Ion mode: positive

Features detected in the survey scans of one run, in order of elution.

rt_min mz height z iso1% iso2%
17.09 124.087 1.3e1 - - -
17.09 257.136 1.2e1 - - -
17.10 702.684 3.6e1 - - -
17.10 704.717 2.7e1 - - -
17.10 535.494 2.5e1 - - -
17.10 587.520 2.4e1 - - -
17.10 696.653 2.3e1 - - -
17.10 547.502 2.2e1 - - -
17.10 506.471 2.1e1 - - -
17.10 571.495 1.6e1 - - -
17.11 593.585 4.4e1 - - -
17.11 510.502 3.2e1 - - -
17.11 569.589 3.2e1 - - -
17.11 575.522 2.6e1 - - -
17.11 498.903 2.4e1 - - -
17.11 730.718 2.0e1 - - -
17.11 519.468 1.6e1 - - -
17.11 608.859 1.3e1 - - -
17.12 551.534 3.9e1 - - -
17.12 182.193 3.8e1 - - -
17.12 512.510 3.3e1 - - -
17.12 642.585 3.3e1 - - -
17.12 689.675 3.1e1 - - -
17.12 661.649 2.8e1 - - -
17.12 545.474 2.1e1 - - -
17.12 197.980 1.9e1 - - -
17.12 682.626 1.9e1 - - -
17.12 217.108 1.8e1 - - -
17.12 343.979 1.3e1 - - -
17.12 859.604 4.4e1 - - -
17.12 666.686 3.6e1 - - -
17.12 672.638 3.4e1 - - -
17.12 508.488 3.4e1 - - -
17.12 623.629 3.4e1 - - -
17.12 572.511 3.1e1 - - -
17.12 673.637 2.7e1 - - -
17.12 542.563 2.2e1 - - -
17.12 732.746 2.0e1 - - -
17.12 720.742 1.7e1 - - -
17.12 505.448 1.5e1 - - -
17.12 136.024 1.0e1 - - -
17.13 215.127 3.9e1 - - -
17.13 229.144 3.2e1 - - -
17.13 686.660 2.8e1 - - -
17.13 103.958 2.1e1 - - -
17.13 710.656 1.6e1 - - -
17.14 522.500 4.4e1 - - -
17.14 678.692 4.2e1 - - -
17.14 304.975 4.1e1 - - -
17.14 633.609 3.6e1 - - -
17.14 565.537 3.2e1 - - -
17.14 619.427 2.2e1 - - -
17.14 626.555 2.0e1 - - -
17.14 112.086 1.7e1 - - -
17.15 457.293 3.5e1 - - -
17.15 586.532 2.8e1 - - -
17.15 718.708 2.7e1 - - -
17.15 541.555 2.4e1 - - -
17.16 602.558 4.8e1 - - -
17.16 658.631 4.3e1 - - -
17.16 102.129 3.3e1 - - -
17.16 645.611 2.9e1 - - -
17.16 570.480 2.7e1 - - -
17.16 705.717 2.1e1 - - -
17.16 359.239 2.0e1 - - -
17.16 400.315 1.5e1 - - -
17.16 149.935 1.2e1 - - -
17.17 591.571 3.6e1 - - -
17.17 563.534 3.3e1 - - -
17.17 679.698 2.6e1 - - -
17.17 537.917 2.5e1 - - -
17.17 720.726 2.5e1 - - -
17.17 598.623 2.3e1 - - -
17.17 607.442 2.2e1 - - -
17.17 773.807 1.7e1 - - -
17.17 569.845 1.6e1 - - -
17.17 697.647 1.2e1 - - -
17.17 796.785 1.0e1 - - -
17.17 427.299 3.4e1 - - -
17.17 716.700 2.5e1 - - -
17.17 471.337 2.0e1 - - -
17.17 532.373 1.3e1 - - -
17.18 548.515 4.6e1 - - -
17.18 595.600 3.9e1 - - -
17.18 362.930 3.7e1 - - -
17.18 401.937 3.7e1 - - -
17.18 553.537 3.1e1 - - -
17.18 625.642 3.0e1 - - -
17.18 714.694 2.9e1 - - -
17.18 634.873 2.7e1 - - -
17.18 520.486 2.6e1 - - -
17.18 521.486 2.4e1 - - -
17.18 573.517 2.2e1 - - -
17.18 326.881 1.9e1 - - -
17.18 733.718 1.1e1 - - -
17.19 630.591 5.1e1 - - -
17.19 566.889 3.2e1 - - -
17.19 615.547 2.7e1 - - -
17.19 741.881 2.4e1 - - -
17.19 570.597 2.4e1 - - -
